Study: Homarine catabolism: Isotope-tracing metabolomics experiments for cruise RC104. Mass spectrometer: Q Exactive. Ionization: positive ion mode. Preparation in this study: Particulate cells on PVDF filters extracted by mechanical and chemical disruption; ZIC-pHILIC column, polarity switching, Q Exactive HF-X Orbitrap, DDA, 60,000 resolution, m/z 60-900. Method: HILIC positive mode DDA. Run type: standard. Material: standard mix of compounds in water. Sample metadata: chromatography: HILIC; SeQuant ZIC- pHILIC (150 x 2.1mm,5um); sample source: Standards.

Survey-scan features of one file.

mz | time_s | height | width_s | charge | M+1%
170.0270 | 619 | 6.3e3 | 15 | - | -
234.1852 | 620 | 1.3e4 | 144 | - | -
314.9783 | 620 | 1.1e4 | 17 | - | -
149.0135 | 620 | 8.8e3 | 6 | - | -
352.2592 | 622 | 1.4e4 | 86 | - | -
240.1423 | 622 | 1.1e4 | 33 | - | -
317.0780 | 622 | 9.3e3 | 12 | - | -
175.1230 | 622 | 8.7e3 | 18 | - | -
221.9868 | 622 | 8.3e3 | 17 | - | -
179.1624 | 622 | 7.5e3 | 17 | - | -
290.2688 | 623 | 1.2e4 | 68 | - | -
117.0661 | 623 | 1.2e4 | 51 | - | -
114.1046 | 623 | 8.6e3 | 14 | - | -
122.6887 | 623 | 6.7e3 | 12 | - | -
384.4027 | 625 | 1.5e4 | 49 | - | -
207.0590 | 625 | 1.1e4 | 22 | - | -
345.9155 | 625 | 9.1e3 | 7 | - | -
523.8957 | 625 | 8.1e3 | 20 | - | -
99.0557 | 626 | 1.1e4 | 101 | - | -
198.1277 | 626 | 1.0e4 | 32 | - | -
329.2796 | 626 | 9.3e3 | 12 | - | -
121.9581 | 626 | 7.6e3 | 12 | - | -
89.0602 | 626 | 6.8e3 | 15 | - | -
165.0508 | 627 | 2.7e4 | 17 | - | -
117.1389 | 627 | 1.2e4 | 60 | - | -
245.0953 | 627 | 1.1e4 | 46 | - | -
200.0402 | 629 | 2.1e4 | 12 | - | -
126.0663 | 629 | 9.7e3 | 68 | - | -
144.9274 | 629 | 9.4e3 | 19 | - | -
90.5263 | 629 | 8.8e3 | 13 | - | -
434.9295 | 629 | 8.4e3 | 11 | - | -
139.0502 | 629 | 6.8e3 | 11 | - | -
131.0816 | 630 | 2.1e4 | 31 | - | -
241.0668 | 630 | 2.0e4 | 13 | - | -
240.0327 | 630 | 1.8e4 | 16 | - | -
150.5639 | 630 | 1.7e4 | 17 | - | -
151.5229 | 630 | 1.7e4 | 9 | - | -
280.0127 | 630 | 1.3e4 | 12 | - | -
256.2633 | 630 | 1.2e4 | 12 | - | -
281.0467 | 630 | 1.1e4 | 9 | - | -
